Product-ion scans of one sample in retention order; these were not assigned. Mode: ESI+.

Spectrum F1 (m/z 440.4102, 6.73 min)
60.0451 [100]
69.0705 [13]
81.0705 [15]
83.0861 [8]
95.0860 [24]
107.0859 [12]
109.1015 [16]
119.0857 [9]
121.1014 [13]
135.1170 [9]
186.1854 [27]
203.1798 [8]
280.2636 [12]
298.2743 [9]

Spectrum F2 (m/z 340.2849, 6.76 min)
57.0706 [25]
60.0451 [38]
69.0705 [24]
71.0861 [17]
81.0704 [27]
83.0860 [24]
95.0860 [29]
97.1016 [18]
109.1015 [18]
123.1171 [11]
142.1591 [17]
280.2635 [44]
298.2741 [100]
299.2771 [14]

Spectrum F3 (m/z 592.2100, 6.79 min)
488.1648 [23]
516.1559 [38]
517.1626 [44]
518.1690 [22]
531.1807 [100]
532.1848 [90]
533.1583 [46]
534.1633 [27]
548.1830 [52]
549.1882 [42]
559.1747 [45]
560.1799 [32]
561.1553 [19]
574.1982 [21]

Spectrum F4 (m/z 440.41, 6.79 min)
60.0451 [100]
67.0549 [10]
69.0704 [13]
81.0703 [17]
83.0859 [10]
95.0859 [25]
107.0857 [11]
109.1014 [17]
121.1013 [14]
123.1169 [11]
135.1168 [9]
186.1850 [29]
280.2634 [16]
298.2742 [9]

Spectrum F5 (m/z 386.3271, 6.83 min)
81.0703 [11]
84.0448 [58]
86.0605 [30]
88.0761 [62]
95.0858 [14]
98.0604 [98]
102.0553 [16]
114.0551 [10]
116.0708 [100]
320.2948 [70]
321.2978 [11]
338.3051 [58]
368.3158 [79]
369.3192 [14]

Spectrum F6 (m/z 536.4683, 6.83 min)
60.0451 [100]
74.0606 [9]
81.0704 [8]
93.0702 [11]
95.0859 [15]
107.0858 [7]
109.1013 [6]
121.1013 [8]
135.1168 [5]
161.1323 [9]
270.2790 [7]
280.2268 [14]
282.2790 [32]
300.2895 [20]

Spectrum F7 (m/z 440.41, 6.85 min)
60.0452 [53]
67.0550 [15]
69.0706 [21]
81.0706 [77]
83.0862 [15]
95.0861 [100]
107.0861 [14]
109.1017 [55]
123.1172 [48]
135.1171 [14]
137.1328 [88]
138.1362 [20]
186.1856 [14]
213.1643 [18]

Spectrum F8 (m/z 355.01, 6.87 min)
69.0335 [4]
69.0707 [1]
81.0706 [1]
93.0704 [1]
95.0861 [1]
99.0445 [3]
109.1016 [1]
165.0916 [1]
203.1067 [3]
266.9976 [1]
308.9005 [2]
339.9905 [37]
340.9944 [4]
355.0141 [100]

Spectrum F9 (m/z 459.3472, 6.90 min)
57.0706 [7]
69.0705 [10]
81.0704 [16]
83.0861 [8]
95.0859 [15]
107.0859 [8]
109.1014 [13]
121.1012 [7]
149.0960 [9]
165.0910 [100]
177.0909 [9]
191.1063 [7]
203.1065 [7]
205.1223 [20]

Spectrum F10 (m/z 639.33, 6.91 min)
176.0709 [10]
177.0743 [5]
188.0709 [6]
202.0865 [5]
266.1178 [11]
267.1211 [9]
308.1650 [87]
309.1682 [100]
310.1711 [19]
312.1599 [6]
313.1630 [6]
326.1754 [28]
327.1787 [35]
328.1816 [6]

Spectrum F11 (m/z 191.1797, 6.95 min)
55.0549 [6]
69.0705 [25]
81.0705 [12]
83.0861 [16]
93.0704 [19]
95.0860 [67]
97.1016 [11]
107.0859 [35]
109.1016 [40]
121.1015 [79]
123.1170 [6]
135.1170 [68]
149.1326 [21]
191.1796 [100]

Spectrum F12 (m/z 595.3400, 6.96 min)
299.1299 [14]
436.2277 [39]
449.2359 [64]
450.2395 [14]
451.2514 [100]
452.2552 [24]
453.2672 [86]
454.2712 [15]
467.2397 [14]
470.2704 [35]
471.2762 [24]
484.2491 [53]
493.2856 [57]
494.2885 [15]

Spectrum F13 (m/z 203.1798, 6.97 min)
55.0551 [6]
69.0706 [11]
81.0706 [11]
95.0861 [35]
105.0704 [27]
107.0861 [20]
109.1017 [27]
119.0860 [41]
121.1016 [14]
133.1015 [64]
147.1171 [60]
161.1328 [31]
175.1485 [10]
203.1798 [100]

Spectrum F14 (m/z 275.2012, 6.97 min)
69.0706 [3]
95.0862 [4]
107.0860 [4]
109.1017 [3]
119.0860 [6]
121.1016 [6]
123.1172 [3]
133.1014 [3]
159.1171 [10]
173.1328 [9]
187.1485 [14]
229.1956 [100]
230.1990 [14]
275.2014 [7]

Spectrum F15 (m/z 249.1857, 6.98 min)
55.0551 [6]
83.0864 [6]
95.0862 [14]
107.0862 [10]
109.1018 [12]
119.0861 [15]
121.1018 [9]
133.1016 [22]
147.1173 [19]
153.0916 [8]
161.1329 [10]
167.1071 [8]
203.1801 [100]
204.1834 [15]

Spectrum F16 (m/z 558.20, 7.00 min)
483.1599 [28]
484.1635 [16]
494.1887 [16]
498.1826 [27]
499.1511 [59]
500.1590 [51]
514.1781 [100]
515.1821 [73]
527.1487 [16]
529.2021 [51]
530.2048 [34]
542.1731 [76]
543.1769 [56]
558.2004 [30]

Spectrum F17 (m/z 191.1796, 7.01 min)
69.0706 [23]
81.0706 [11]
83.0862 [14]
93.0704 [18]
95.0861 [68]
97.1017 [11]
107.0861 [36]
109.1017 [34]
121.1016 [76]
123.1173 [7]
135.1172 [68]
136.1205 [5]
149.1328 [20]
191.1798 [100]

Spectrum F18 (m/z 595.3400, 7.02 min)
299.1303 [15]
436.2270 [47]
449.2361 [69]
450.2406 [20]
451.2518 [100]
452.2563 [22]
453.2673 [88]
465.2679 [24]
467.2830 [17]
470.2703 [35]
471.2768 [22]
484.2488 [43]
493.2859 [56]
494.2893 [16]

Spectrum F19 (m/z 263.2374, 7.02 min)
57.0707 [13]
67.0550 [69]
69.0706 [21]
81.0705 [100]
83.0862 [20]
93.0705 [21]
95.0861 [89]
107.0861 [15]
109.1017 [51]
121.1016 [21]
123.1172 [25]
133.1015 [18]
245.2268 [17]
263.2373 [19]

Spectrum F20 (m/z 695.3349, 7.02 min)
120.0449 [12]
132.0448 [13]
162.0553 [8]
174.0554 [7]
266.1182 [7]
280.1703 [5]
281.1056 [7]
294.1495 [15]
306.1497 [16]
312.1604 [16]
324.1603 [100]
325.1637 [13]
342.1710 [28]
366.1715 [5]

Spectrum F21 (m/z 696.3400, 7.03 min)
120.0449 [15]
132.0448 [16]
162.0555 [9]
174.0554 [7]
266.1183 [8]
281.1054 [9]
294.1496 [15]
306.1497 [19]
307.1534 [6]
312.1603 [15]
324.1604 [100]
325.1637 [31]
342.1710 [32]
343.1742 [9]

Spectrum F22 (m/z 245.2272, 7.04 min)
67.0550 [34]
81.0706 [53]
91.0548 [30]
93.0705 [42]
95.0861 [61]
107.0861 [43]
119.0860 [46]
121.1017 [67]
133.1015 [74]
147.1171 [52]
161.1329 [79]
163.1484 [40]
175.1486 [47]
245.2269 [100]

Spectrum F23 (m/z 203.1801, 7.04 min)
69.0707 [11]
81.0707 [12]
93.0706 [8]
95.0861 [36]
105.0704 [23]
107.0861 [22]
109.1017 [28]
119.0860 [46]
121.1016 [16]
133.1016 [64]
147.1172 [55]
161.1328 [30]
175.1483 [11]
203.1800 [100]

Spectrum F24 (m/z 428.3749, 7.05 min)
57.0707 [6]
60.0453 [6]
69.0706 [8]
71.0863 [13]
74.0608 [100]
81.0707 [7]
83.0862 [5]
95.0861 [9]
97.1019 [4]
98.0607 [6]
99.0811 [10]
109.1018 [5]
172.1335 [21]
294.2799 [7]

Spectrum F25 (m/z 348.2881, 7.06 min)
67.0551 [3]
76.9637 [3]
81.0707 [5]
83.0865 [6]
95.0859 [6]
121.1014 [4]
143.0849 [3]
219.1796 [3]
267.1606 [4]
294.1485 [4]
314.0467 [3]
348.2878 [100]

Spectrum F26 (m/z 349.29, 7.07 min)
57.0708 [5]
60.9144 [5]
69.0711 [5]
81.0708 [9]
89.0604 [8]
93.0703 [5]
95.0859 [6]
311.9253 [5]
349.2918 [100]

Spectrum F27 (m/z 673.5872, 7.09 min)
60.0452 [2]
81.0707 [1]
95.0859 [2]
105.0338 [2]
107.0496 [1]
118.8636 [1]
133.0653 [5]
229.1645 [1]
289.0077 [1]
326.1773 [1]
348.2880 [100]
349.2928 [12]
450.9207 [1]

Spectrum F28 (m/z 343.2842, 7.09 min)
55.0550 [9]
57.0706 [100]
67.0549 [20]
69.0342 [23]
69.0706 [21]
71.0862 [80]
81.0704 [32]
83.0861 [28]
85.1017 [50]
87.0446 [13]
95.0860 [54]
97.1017 [14]
109.1015 [30]
123.1170 [10]

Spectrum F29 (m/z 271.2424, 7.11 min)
81.0706 [43]
95.0861 [58]
107.0861 [35]
109.1016 [56]
121.1015 [35]
123.1171 [30]
135.1171 [29]
149.1327 [36]
161.1328 [49]
163.1484 [31]
175.1484 [42]
201.1641 [30]
215.1798 [38]
271.2424 [100]

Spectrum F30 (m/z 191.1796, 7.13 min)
55.0550 [6]
69.0706 [20]
81.0705 [10]
83.0861 [12]
93.0704 [17]
95.0861 [60]
97.1017 [9]
107.0860 [33]
109.1016 [31]
121.1015 [68]
123.1171 [5]
135.1171 [56]
149.1328 [15]
191.1797 [100]

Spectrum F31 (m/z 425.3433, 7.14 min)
69.0707 [27]
81.0706 [23]
83.0863 [14]
93.0705 [15]
95.0862 [33]
107.0861 [19]
109.1018 [28]
119.0861 [15]
121.1016 [21]
133.1015 [14]
135.1173 [21]
165.0916 [14]
203.1436 [98]
217.1592 [100]

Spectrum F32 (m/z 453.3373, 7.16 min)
81.0705 [43]
95.0861 [74]
107.0861 [43]
109.1017 [51]
119.0860 [100]
121.1016 [50]
133.1013 [49]
159.1170 [45]
173.1329 [44]
187.1487 [75]
189.1642 [61]
201.1642 [94]
205.1589 [54]
407.3314 [37]

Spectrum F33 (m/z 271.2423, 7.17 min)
81.0704 [51]
95.0860 [79]
107.0859 [40]
109.1015 [59]
121.1014 [40]
123.1170 [29]
135.1169 [26]
147.1169 [29]
149.1326 [42]
161.1325 [45]
163.1482 [32]
175.1483 [35]
215.1796 [34]
271.2419 [100]

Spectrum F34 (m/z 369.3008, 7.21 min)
55.0551 [47]
57.0707 [35]
67.0550 [58]
69.0343 [45]
69.0707 [100]
81.0706 [79]
83.0862 [77]
93.0706 [27]
95.0862 [95]
97.1018 [57]
107.0861 [24]
109.1017 [48]
121.1016 [52]
135.1171 [36]

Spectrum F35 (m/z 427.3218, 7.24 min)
57.0707 [20]
63.9899 [11]
69.0707 [100]
81.0705 [16]
83.0862 [28]
93.0704 [9]
95.0861 [24]
107.0861 [14]
109.1017 [15]
119.0861 [10]
121.1016 [14]
135.1170 [12]
145.1013 [9]
381.3153 [12]

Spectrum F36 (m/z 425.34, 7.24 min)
69.0706 [87]
81.0706 [37]
83.0863 [37]
95.0861 [86]
107.0860 [52]
109.1017 [55]
119.0860 [39]
121.1015 [40]
133.1017 [29]
135.1171 [63]
175.1484 [37]
203.1435 [100]
217.1594 [60]
425.3444 [57]

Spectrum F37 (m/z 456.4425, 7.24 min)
56.0503 [5]
57.0707 [6]
60.0452 [100]
69.0706 [5]
74.0608 [5]
81.0706 [5]
83.0862 [5]
95.0862 [6]
186.1857 [8]
200.2014 [19]
270.2795 [5]
282.2794 [18]
296.2956 [8]
300.2903 [10]

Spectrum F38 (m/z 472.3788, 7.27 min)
95.0859 [48]
109.1014 [45]
111.1171 [21]
123.1170 [42]
137.1324 [23]
151.1480 [55]
157.1012 [34]
175.1117 [21]
177.1637 [27]
205.1950 [41]
395.3311 [28]
419.3307 [33]
437.3414 [100]
438.3451 [30]

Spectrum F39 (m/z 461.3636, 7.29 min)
57.0708 [44]
69.0706 [75]
81.0706 [83]
83.0862 [49]
95.0862 [100]
97.1018 [44]
109.1017 [73]
123.1174 [37]
137.0600 [45]
139.0757 [73]
165.0549 [38]
165.0916 [80]
167.0705 [44]
177.0914 [70]

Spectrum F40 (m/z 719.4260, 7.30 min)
67.0548 [1]
91.0551 [1]
94.0270 [1]
105.0705 [1]
107.0496 [3]
133.0653 [5]
163.0484 [1]
301.1796 [1]
344.2218 [1]
370.2011 [8]
441.2372 [19]
442.2409 [3]
663.3704 [1]
719.4258 [100]

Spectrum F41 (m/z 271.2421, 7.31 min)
81.0706 [64]
93.0706 [51]
95.0862 [69]
107.0861 [62]
109.1018 [48]
119.0860 [53]
121.1017 [54]
123.1173 [73]
133.1016 [60]
135.1173 [91]
147.1172 [49]
187.1487 [87]
215.1801 [72]
271.2427 [100]

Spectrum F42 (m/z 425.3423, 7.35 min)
69.0706 [30]
81.0705 [31]
95.0861 [38]
107.0860 [22]
109.1016 [31]
119.0859 [17]
121.1014 [19]
123.1171 [20]
135.1171 [17]
163.1484 [17]
165.0912 [100]
175.1485 [19]
191.1432 [21]
425.3424 [47]

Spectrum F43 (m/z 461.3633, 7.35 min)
57.0708 [27]
63.9128 [29]
69.0707 [42]
81.0705 [49]
83.0862 [35]
95.0862 [57]
97.1018 [25]
109.1017 [42]
123.1173 [26]
137.0605 [18]
139.0757 [33]
151.0759 [18]
165.0915 [100]
177.0913 [45]

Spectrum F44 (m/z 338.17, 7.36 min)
131.0003 [19]
157.0161 [24]
167.0368 [18]
169.0161 [26]
170.9952 [31]
174.9903 [66]
176.9856 [26]
185.0114 [43]
187.0066 [19]
189.0059 [100]
191.0010 [50]
199.0267 [20]
203.0216 [21]
225.0419 [18]

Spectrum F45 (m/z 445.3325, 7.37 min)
57.0709 [21]
69.0708 [100]
81.0707 [20]
83.0863 [31]
93.0708 [12]
95.0863 [23]
107.0863 [17]
109.1019 [19]
121.1018 [10]
133.1017 [17]
145.1016 [13]
147.1175 [9]
149.1333 [10]
165.0917 [49]

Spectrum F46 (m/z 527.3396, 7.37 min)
69.0708 [15]
81.0707 [4]
95.0863 [4]
233.0816 [11]
275.1288 [100]
276.1323 [12]
289.1447 [4]
301.1447 [8]
317.1397 [64]
318.1428 [9]
335.1501 [6]
343.1919 [3]
357.2082 [4]
399.2561 [3]

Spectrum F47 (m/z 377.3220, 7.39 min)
57.0708 [18]
69.0707 [100]
81.0707 [19]
83.0863 [24]
95.0863 [7]
107.0862 [7]
109.1018 [7]
157.1017 [30]
159.1174 [21]
183.1175 [7]
251.1801 [8]
252.1876 [10]
253.1954 [6]
377.3215 [16]

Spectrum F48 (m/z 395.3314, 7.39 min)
55.0550 [6]
57.0707 [18]
69.0706 [100]
70.0739 [9]
81.0705 [10]
83.0861 [26]
95.0860 [10]
98.0973 [5]
109.1014 [8]
199.1485 [7]
211.1481 [9]
213.1635 [6]
251.1803 [7]
293.2261 [7]

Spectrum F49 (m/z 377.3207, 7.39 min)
57.0706 [17]
69.0705 [100]
70.0739 [8]
81.0704 [19]
83.0861 [24]
95.0860 [7]
107.0860 [6]
109.1015 [7]
157.1013 [27]
159.1170 [17]
183.1170 [6]
251.1794 [7]
252.1864 [9]
377.3206 [10]

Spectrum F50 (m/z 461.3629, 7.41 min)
57.0706 [57]
69.0706 [83]
81.0705 [88]
83.0862 [66]
95.0860 [100]
97.1017 [41]
109.1016 [65]
123.1173 [41]
137.0600 [54]
139.0755 [62]
151.0755 [40]
165.0551 [40]
165.0910 [65]
177.0914 [83]

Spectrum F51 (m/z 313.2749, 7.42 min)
55.0551 [8]
57.0344 [31]
57.0708 [100]
67.0551 [14]
69.0707 [14]
71.0864 [73]
81.0707 [22]
83.0863 [21]
85.1020 [41]
95.0863 [36]
97.1019 [10]
109.1018 [17]
123.1174 [6]
313.2749 [13]

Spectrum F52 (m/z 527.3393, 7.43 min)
63.9509 [6]
63.9545 [2]
69.0710 [13]
81.0709 [3]
95.0865 [3]
233.0823 [9]
275.1296 [100]
276.1330 [12]
289.1449 [2]
301.1471 [4]
317.1407 [66]
318.1443 [8]
335.1517 [6]
357.2079 [2]

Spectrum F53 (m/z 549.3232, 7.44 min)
69.0706 [2]
297.1111 [7]
325.1429 [5]
339.1217 [7]
353.1739 [3]
357.1320 [100]
358.1356 [13]
369.1315 [2]
384.1564 [3]
421.2365 [6]
422.2402 [2]
437.1921 [3]
481.2575 [15]
482.2587 [2]

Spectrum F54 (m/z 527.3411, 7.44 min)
60.0453 [3]
69.0707 [16]
81.0706 [5]
95.0862 [4]
233.0814 [12]
275.1285 [100]
276.1319 [29]
289.1444 [3]
301.1445 [7]
302.1475 [3]
317.1392 [57]
318.1427 [21]
335.1493 [5]
357.2061 [2]

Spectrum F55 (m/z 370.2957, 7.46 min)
58.0659 [27]
63.9845 [6]
72.0450 [23]
74.0607 [13]
86.0606 [100]
95.0860 [7]
100.0397 [55]
114.0552 [48]
266.2843 [10]
282.2791 [17]
294.2795 [14]
296.2948 [10]
312.2898 [14]
322.2742 [12]

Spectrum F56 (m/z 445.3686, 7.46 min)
55.0551 [10]
57.0708 [14]
69.0707 [45]
81.0705 [17]
83.0862 [25]
95.0861 [19]
97.1017 [15]
109.1018 [14]
149.0962 [12]
165.0914 [100]
177.0917 [14]
191.1071 [12]
203.1072 [10]
205.1229 [16]

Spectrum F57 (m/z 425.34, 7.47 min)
81.0706 [27]
95.0862 [52]
107.0862 [29]
109.1017 [39]
121.1017 [27]
123.1173 [22]
135.1172 [26]
149.1329 [25]
161.1329 [18]
163.1486 [19]
191.1800 [21]
203.1436 [60]
205.1593 [100]
425.3424 [30]

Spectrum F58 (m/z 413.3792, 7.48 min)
57.0708 [46]
69.0707 [69]
71.0863 [52]
81.0706 [78]
95.0861 [96]
105.0705 [47]
107.0861 [44]
109.1017 [60]
133.1016 [57]
147.1172 [46]
159.1172 [100]
161.1328 [44]
173.1329 [48]
395.3686 [45]

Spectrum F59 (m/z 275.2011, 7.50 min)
95.0861 [3]
107.0859 [4]
109.1016 [3]
119.0859 [5]
121.1016 [6]
123.1170 [3]
133.1013 [2]
159.1170 [10]
173.1327 [8]
187.1484 [15]
205.1222 [2]
229.1954 [100]
230.1988 [12]
275.2009 [8]

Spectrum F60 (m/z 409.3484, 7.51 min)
81.0707 [37]
95.0863 [77]
107.0863 [44]
109.1018 [50]
121.1019 [46]
135.0810 [54]
147.1174 [34]
149.1331 [41]
163.1487 [43]
175.1488 [35]
187.1488 [34]
189.1644 [34]
203.1802 [100]
205.1595 [35]

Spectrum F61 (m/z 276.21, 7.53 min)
69.0711 [4]
95.0868 [5]
107.0868 [7]
109.1025 [3]
119.0868 [8]
121.1025 [8]
159.1183 [14]
160.1215 [4]
173.1341 [9]
187.1498 [17]
188.1533 [7]
229.1972 [100]
230.2006 [51]
276.2066 [4]

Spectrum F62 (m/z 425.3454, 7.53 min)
69.0711 [33]
81.0711 [23]
83.0868 [14]
95.0867 [30]
107.0868 [20]
109.1024 [29]
119.0868 [15]
121.1026 [20]
133.1024 [14]
135.1179 [15]
161.1340 [17]
203.1450 [17]
205.1606 [100]
425.3459 [19]

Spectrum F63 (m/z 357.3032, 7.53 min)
57.0711 [46]
67.0555 [50]
69.0712 [85]
71.0868 [30]
81.0712 [73]
83.0868 [69]
93.0712 [39]
95.0868 [71]
97.1025 [50]
107.0869 [44]
109.1024 [47]
121.1025 [100]
135.1182 [72]
149.1337 [33]

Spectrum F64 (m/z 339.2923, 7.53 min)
55.0555 [46]
57.0347 [41]
57.0711 [42]
67.0555 [41]
69.0711 [100]
81.0712 [56]
83.0868 [83]
93.0711 [24]
95.0868 [63]
97.1024 [47]
107.0869 [21]
109.1025 [30]
121.1024 [37]
135.1181 [25]

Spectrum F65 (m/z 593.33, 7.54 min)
294.1523 [43]
297.1175 [17]
312.1640 [20]
434.2167 [31]
447.2257 [80]
449.2406 [100]
450.2458 [31]
451.2572 [85]
465.2321 [22]
468.2608 [45]
469.2660 [27]
482.2388 [61]
491.2754 [54]
533.2623 [20]

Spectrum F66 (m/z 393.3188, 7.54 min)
57.0713 [24]
69.0714 [100]
81.0714 [63]
83.0871 [46]
95.0871 [54]
107.0872 [28]
109.1028 [37]
119.0872 [28]
121.1030 [27]
133.1029 [49]
145.1030 [30]
159.1188 [74]
187.1504 [38]
297.2608 [21]

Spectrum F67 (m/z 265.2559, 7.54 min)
55.0556 [37]
57.0713 [31]
67.0557 [56]
69.0714 [100]
81.0714 [71]
83.0871 [84]
93.0715 [34]
95.0871 [87]
97.1028 [63]
107.0872 [28]
109.1028 [48]
111.1184 [26]
121.1028 [74]
135.1185 [57]

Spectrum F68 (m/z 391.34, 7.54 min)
69.0714 [26]
81.0714 [21]
95.0871 [30]
109.1028 [19]
133.1029 [100]
147.1186 [24]
149.0251 [30]
149.1344 [21]
159.1187 [26]
163.1502 [21]
173.1348 [19]
187.1505 [37]
201.1663 [29]
391.3410 [41]

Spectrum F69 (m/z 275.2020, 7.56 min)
64.0906 [3]
69.0708 [3]
95.0864 [4]
107.0865 [4]
119.0864 [5]
121.1021 [6]
123.1177 [3]
147.1174 [3]
159.1176 [10]
173.1333 [9]
187.1490 [14]
229.1963 [100]
230.1997 [10]
275.2021 [7]

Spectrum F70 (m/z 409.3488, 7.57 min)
81.0708 [33]
95.0864 [84]
107.0863 [42]
109.1020 [51]
121.1019 [40]
135.0812 [53]
149.1333 [38]
161.1333 [33]
163.1489 [44]
175.1489 [38]
177.1646 [35]
187.1491 [36]
189.1646 [39]
203.1805 [100]

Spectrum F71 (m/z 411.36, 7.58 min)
81.0708 [64]
95.0864 [89]
107.0864 [52]
109.1020 [68]
121.1019 [55]
135.1175 [39]
147.1175 [46]
149.1332 [70]
163.1488 [71]
175.1490 [55]
177.1646 [100]
187.1490 [41]
189.1647 [50]
203.1805 [75]

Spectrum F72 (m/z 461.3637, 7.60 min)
63.9152 [12]
69.0706 [15]
81.0705 [14]
83.0864 [10]
95.0860 [19]
97.1018 [9]
109.1016 [11]
123.1173 [8]
139.0756 [11]
164.0835 [18]
165.0913 [100]
166.0946 [13]
177.0913 [11]
205.1224 [10]

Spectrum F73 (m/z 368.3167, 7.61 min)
62.0612 [13]
63.9642 [5]
69.0709 [3]
81.0709 [3]
83.0865 [2]
86.0610 [3]
87.0453 [8]
95.0867 [2]
98.0610 [4]
104.0718 [6]
109.1022 [2]
121.1021 [2]
308.2972 [100]
309.3015 [14]

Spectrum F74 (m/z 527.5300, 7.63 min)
57.0710 [10]
70.0662 [7]
71.0866 [7]
85.1023 [4]
88.0768 [41]
102.0924 [7]
106.0871 [4]
270.2810 [70]
271.2842 [26]
275.1296 [4]
283.2650 [100]
284.2684 [38]
288.2914 [6]
527.5256 [5]

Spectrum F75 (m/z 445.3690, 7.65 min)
57.0708 [15]
69.0707 [34]
81.0707 [19]
83.0862 [27]
95.0862 [19]
97.1018 [13]
107.0862 [11]
109.1018 [16]
123.1173 [12]
149.0964 [10]
165.0916 [100]
177.0920 [11]
191.1071 [10]
205.1227 [13]

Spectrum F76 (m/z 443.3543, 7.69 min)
57.0708 [12]
63.9038 [15]
69.0707 [28]
81.0705 [27]
83.0863 [17]
95.0861 [34]
107.0860 [14]
109.1017 [21]
121.1016 [13]
123.1173 [13]
149.0963 [13]
165.0913 [100]
177.0914 [13]
205.1229 [16]

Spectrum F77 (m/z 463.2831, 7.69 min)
69.0705 [3]
71.0863 [2]
81.0706 [4]
93.0704 [2]
95.0860 [4]
107.0860 [2]
109.1015 [4]
131.0471 [6]
135.1173 [2]
165.0911 [2]
177.0553 [1]
355.2249 [89]
356.2283 [14]
463.2821 [100]

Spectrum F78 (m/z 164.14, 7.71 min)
72.9379 [20]
89.9405 [1]
90.9484 [7]
99.9487 [2]
107.0861 [2]
113.9642 [75]
114.9658 [2]
115.9435 [2]
131.9746 [21]
133.9540 [1]
135.1044 [1]
137.0965 [2]
154.9906 [1]
164.1438 [100]

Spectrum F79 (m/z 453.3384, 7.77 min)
63.9540 [28]
69.0707 [35]
81.0707 [35]
95.0863 [89]
107.0862 [57]
109.1020 [67]
119.0863 [58]
121.1019 [53]
133.1019 [54]
135.1174 [36]
147.1172 [25]
203.1803 [100]
435.3282 [26]
453.3381 [50]

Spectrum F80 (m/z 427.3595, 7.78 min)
55.0551 [16]
69.0708 [35]
81.0708 [32]
83.0864 [22]
95.0863 [38]
97.0656 [16]
97.1019 [22]
107.0862 [22]
109.1019 [36]
121.1018 [24]
123.1175 [21]
135.1175 [22]
165.0917 [95]
205.1596 [100]

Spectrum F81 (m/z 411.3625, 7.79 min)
69.0708 [12]
81.0707 [83]
95.0862 [42]
107.0497 [14]
107.0862 [17]
109.1018 [27]
121.1017 [17]
123.1173 [13]
135.1173 [17]
149.1330 [19]
157.1015 [13]
163.1486 [20]
177.1643 [20]
411.3637 [100]

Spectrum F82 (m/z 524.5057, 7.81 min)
60.0452 [100]
67.0550 [7]
69.0707 [6]
74.0607 [6]
81.0706 [9]
83.0862 [7]
95.0862 [12]
109.1017 [5]
268.2637 [10]
270.2798 [19]
280.2640 [11]
282.2798 [10]
298.2743 [6]
300.2905 [5]

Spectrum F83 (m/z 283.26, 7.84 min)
55.0556 [39]
57.0713 [80]
69.0714 [99]
71.0870 [54]
81.0714 [56]
83.0871 [100]
85.1027 [29]
95.0871 [55]
97.1028 [91]
107.0872 [30]
111.1184 [31]
121.1030 [32]
135.1186 [41]
149.1344 [30]

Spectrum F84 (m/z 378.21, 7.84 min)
57.0713 [5]
69.0714 [7]
81.0714 [5]
237.0595 [6]
255.0712 [8]
257.0866 [7]
333.1552 [28]
335.1709 [100]
336.1722 [14]
337.1866 [58]
338.1901 [8]
353.1815 [13]
355.1974 [39]
356.2002 [7]

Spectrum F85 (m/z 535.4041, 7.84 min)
64.0346 [12]
64.0385 [46]
69.0713 [8]
81.0716 [13]
95.0869 [9]
107.0875 [6]
109.1025 [7]
121.1024 [7]
135.1188 [8]
195.1016 [29]
308.2994 [8]
317.2128 [7]
335.2238 [78]
535.4100 [100]

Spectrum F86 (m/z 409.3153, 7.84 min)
55.0556 [6]
57.0713 [17]
69.0714 [100]
70.0747 [6]
81.0714 [12]
83.0871 [25]
95.0871 [13]
107.0871 [6]
109.1028 [11]
121.1028 [5]
123.1184 [6]
163.1502 [6]
171.1190 [7]
183.1190 [7]

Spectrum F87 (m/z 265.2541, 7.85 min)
55.0553 [40]
57.0709 [40]
67.0552 [42]
69.0709 [100]
81.0708 [76]
83.0864 [81]
93.0708 [29]
95.0864 [85]
97.1021 [69]
107.0864 [28]
109.1020 [49]
121.1020 [53]
135.1177 [45]
149.1332 [29]

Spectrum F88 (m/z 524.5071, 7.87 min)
57.0711 [5]
60.0457 [100]
67.0555 [7]
69.0711 [6]
74.0613 [5]
81.0712 [10]
83.0867 [7]
95.0868 [10]
109.1025 [5]
268.2657 [7]
270.2815 [22]
280.2659 [11]
282.2816 [9]
298.2764 [7]

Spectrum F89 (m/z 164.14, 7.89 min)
72.9379 [22]
89.9405 [1]
90.9483 [7]
99.9487 [2]
107.0862 [2]
113.9642 [81]
114.9661 [2]
115.9434 [2]
122.0718 [1]
131.9746 [19]
133.9538 [2]
135.1044 [1]
137.0967 [1]
164.1438 [100]

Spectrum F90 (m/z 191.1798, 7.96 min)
55.0550 [6]
69.0705 [24]
81.0705 [11]
83.0861 [14]
93.0704 [20]
95.0860 [68]
97.1016 [10]
107.0859 [37]
109.1015 [40]
121.1014 [77]
123.1170 [7]
135.1169 [67]
149.1326 [21]
191.1796 [100]

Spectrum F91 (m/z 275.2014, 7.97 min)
95.0861 [4]
105.0702 [4]
107.0860 [5]
119.0859 [8]
121.1017 [6]
123.1172 [4]
133.1014 [5]
147.1169 [4]
159.1172 [10]
173.1329 [8]
187.1486 [15]
229.1956 [100]
230.1989 [14]
275.2013 [10]

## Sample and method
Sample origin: Euphorbiaceae
Acquired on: Q-Exactive Plus
Preparation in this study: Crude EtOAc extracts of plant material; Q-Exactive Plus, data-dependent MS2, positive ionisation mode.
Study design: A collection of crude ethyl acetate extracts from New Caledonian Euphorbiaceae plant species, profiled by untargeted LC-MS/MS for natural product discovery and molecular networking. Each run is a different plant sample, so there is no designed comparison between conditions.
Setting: New Caledonia
Method: Q-Exactive Plus, ddMS2, positive mode
Material: plant crude extract
Extract: ethyl acetate
Study: New Caledonian Euphorbiaceae part1
Keywords: euphorbiaceae, new-caledonia
MassIVE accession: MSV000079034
